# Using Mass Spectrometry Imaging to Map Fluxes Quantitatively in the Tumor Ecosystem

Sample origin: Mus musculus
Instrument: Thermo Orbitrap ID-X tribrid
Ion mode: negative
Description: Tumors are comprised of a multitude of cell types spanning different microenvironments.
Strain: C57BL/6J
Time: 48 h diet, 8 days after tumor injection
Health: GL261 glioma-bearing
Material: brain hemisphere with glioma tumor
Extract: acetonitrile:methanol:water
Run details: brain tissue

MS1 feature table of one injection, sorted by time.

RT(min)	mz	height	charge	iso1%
8.78	83.025	5.2e3	-	-
8.78	121.029	2.9e3	-	-
8.78	209.049	2.1e3	-	-
8.78	116.072	1.9e3	-	-
8.81	117.019	1.3e4	-	-
8.81	96.970	1.2e4	-	-
8.81	175.960	1.0e4	-	-
8.81	161.009	9.2e3	-	-
8.81	172.001	7.6e3	-	-
8.81	96.977	5.7e3	-	-
8.81	514.955	4.2e3	1	29
8.81	517.961	3.8e3	1	50
8.81	519.972	2.3e3	-	-
8.81	572.808	2.3e3	-	-
8.81	77.970	2.2e3	-	-
8.81	111.020	2.2e3	-	-
8.81	189.004	2.2e3	-	-
8.81	171.499	1.8e3	-	-
8.84	338.989	3.0e4	1	20
8.84	344.005	1.5e4	-	-
8.84	520.975	9.9e3	-	-
8.84	275.882	6.7e3	-	-
8.84	92.022	5.9e3	-	-
8.84	517.965	5.1e3	1	37
8.84	170.496	4.7e3	-	-
8.84	256.872	4.5e3	-	-
8.84	195.906	4.4e3	-	-
8.84	374.866	4.2e3	-	-
8.84	162.893	4.0e3	-	-
8.84	272.934	3.9e3	-	-
8.84	272.883	3.8e3	-	-
8.84	168.991	3.4e3	-	-
8.84	159.894	3.2e3	-	-
8.84	114.934	3.0e3	-	-
8.84	179.056	2.6e3	-	-
8.84	514.951	2.6e3	1	47
8.84	226.861	2.2e3	-	-
8.84	315.850	1.9e3	-	-
8.84	164.895	1.8e3	-	-
8.88	251.041	8.8e3	-	-
8.88	154.947	4.5e3	-	-
8.88	99.020	3.3e3	-	-
8.88	160.893	2.6e3	-	-
8.88	118.918	2.3e3	-	-
8.91	103.039	2.2e4	-	-
8.91	99.926	1.7e4	-	-
8.91	207.051	4.6e3	-	-
8.91	156.895	2.4e3	-	-
8.91	91.040	2.2e3	-	-
8.94	92.034	3.1e4	-	-
8.94	74.025	3.2e3	-	-
8.94	156.952	2.8e3	-	-
8.94	174.965	2.3e3	-	-
8.94	96.009	2.2e3	-	-
8.97	86.975	3.2e4	-	-
8.97	376.022	7.9e3	-	-
8.97	465.079	7.1e3	-	-
8.97	470.095	6.0e3	-	-
8.97	464.075	5.2e3	-	-
8.97	234.042	5.0e3	-	-
8.97	373.013	4.7e3	-	-
8.97	93.019	4.1e3	-	-
8.97	75.009	3.9e3	-	-
8.97	375.019	3.6e3	-	-
8.97	642.047	3.4e3	1	59
8.97	372.009	3.3e3	-	-
8.97	374.017	3.1e3	-	-
8.97	115.040	2.4e3	-	-
8.97	463.072	2.2e3	-	-
8.97	203.020	1.9e3	-	-
9.01	93.001	2.8e4	-	-
9.01	267.962	2.0e4	-	-
9.01	264.952	1.1e4	1	18
9.01	466.081	1.0e4	1	33
9.01	232.537	9.2e3	2	26
9.01	235.045	6.6e3	2	44
9.01	232.035	6.5e3	-	-
9.01	90.028	5.5e3	-	-
9.01	231.533	5.4e3	-	-
9.01	469.092	5.3e3	-	-
9.01	234.543	5.3e3	-	-
9.01	140.983	4.8e3	-	-
9.01	443.926	3.5e3	-	-
9.01	169.985	3.4e3	-	-
9.01	233.540	3.1e3	-	-
9.01	121.029	2.5e3	-	-
9.01	440.917	2.4e3	-	-
9.01	125.900	2.1e3	-	-
9.01	647.064	1.9e3	-	-
9.04	237.025	1.0e4	1	9
9.04	123.902	5.4e3	-	-
9.04	87.009	5.4e3	-	-
9.04	471.098	5.2e3	1	33
9.07	103.039	2.2e4	-	-
9.07	75.962	5.0e3	-	-
9.07	121.041	3.4e3	-	-
9.07	159.985	3.1e3	-	-
9.07	80.965	2.6e3	-	-
9.10	92.034	3.4e4	-	-
9.10	126.905	1.1e4	-	-
9.10	320.978	7.2e3	-	-
9.10	105.936	5.4e3	-	-
9.10	85.030	4.7e3	-	-
9.10	163.025	4.1e3	-	-
9.10	129.019	3.6e3	-	-
9.10	177.022	2.6e3	-	-
9.10	134.036	2.2e3	-	-
9.13	585.048	8.7e3	-	-
9.13	93.019	4.8e3	-	-
9.13	629.983	3.6e3	-	-
9.13	179.029	3.5e3	-	-
9.13	200.953	3.1e3	-	-
9.13	148.040	3.1e3	-	-
9.13	590.064	3.0e3	-	-
9.13	454.021	2.9e3	-	-
9.13	592.072	2.8e3	-	-
9.13	579.028	2.7e3	-	-
9.13	178.026	2.3e3	-	-
9.13	278.057	2.1e3	-	-
9.13	272.888	2.1e3	-	-
9.13	93.035	1.8e3	-	-
9.16	194.906	1.6e4	-	-
9.16	234.920	5.0e3	-	-
9.16	100.986	5.0e3	-	-
9.16	593.076	3.4e3	1	51
9.16	629.986	3.2e3	-	-
9.16	591.069	2.9e3	-	-
9.16	91.040	2.6e3	-	-
9.16	476.003	2.4e3	-	-
9.16	589.060	2.3e3	-	-
9.16	107.934	2.3e3	-	-
9.19	521.984	1.7e4	1	14
9.19	237.008	6.3e3	-	-
9.19	527.001	4.9e3	1	25
9.19	274.877	2.9e3	-	-
9.19	179.056	2.6e3	-	-
9.22	91.021	3.0e3	-	-
9.22	543.954	2.7e3	-	-
9.22	244.872	2.3e3	-	-
9.22	96.009	1.8e3	-	-
9.26	92.034	2.9e4	-	-
9.26	86.975	2.8e4	-	-
9.26	338.989	1.8e4	1	7
9.26	195.033	6.9e3	-	-
9.26	168.991	4.6e3	-	-
9.26	91.031	4.1e3	-	-
9.26	130.087	3.7e3	-	-
9.26	178.051	3.4e3	-	-
9.26	514.954	3.1e3	-	-
9.26	326.845	3.0e3	-	-
9.26	147.030	2.1e3	-	-
9.29	350.914	1.8e4	-	-
9.29	94.991	1.0e4	-	-
9.29	92.034	5.1e3	-	-
9.29	75.962	3.6e3	-	-
9.29	117.019	2.2e3	-	-
9.29	116.035	2.1e3	-	-
9.29	655.866	1.9e3	-	-
9.32	90.971	7.0e3	-	-
9.32	116.072	2.1e3	-	-
9.35	121.029	2.4e3	-	-
9.35	231.015	2.0e3	-	-
9.35	334.849	1.9e3	-	-
9.35	450.876	1.8e3	-	-
9.38	175.960	9.0e3	-	-
9.38	123.902	8.2e3	-	-
9.38	95.980	8.2e3	-	-
9.38	92.022	6.7e3	-	-
9.38	96.009	2.3e3	-	-
9.38	101.061	1.9e3	-	-
9.42	92.034	3.3e4	-	-
9.42	104.043	1.1e4	-	-
9.42	100.986	5.8e3	-	-
9.42	121.041	3.9e3	-	-
9.42	724.829	3.4e3	-	-
9.42	106.965	2.4e3	-	-
9.42	129.019	2.0e3	-	-
9.45	105.936	5.3e3	-	-
9.45	74.025	2.4e3	-	-
9.45	154.947	2.0e3	-	-
9.48	93.001	3.0e4	-	-
9.48	572.811	5.4e3	-	-
9.48	173.009	2.3e3	-	-
9.48	192.023	2.1e3	-	-
9.51	174.988	1.0e4	-	-
9.51	75.962	4.4e3	-	-
9.51	549.849	3.9e3	-	-
9.55	194.906	2.4e4	-	-
9.55	116.927	6.5e3	-	-
9.55	195.906	3.4e3	-	-
9.58	550.831	5.9e3	-	-
9.58	702.850	2.0e3	-	-
9.61	526.885	3.6e4	-	-
9.61	93.001	3.1e4	-	-
9.61	88.040	8.1e3	1	7
9.61	96.970	7.6e3	-	-
9.61	123.902	5.9e3	-	-
9.61	138.935	5.8e3	-	-
9.61	99.926	5.6e3	-	-
9.61	87.009	5.4e3	-	-
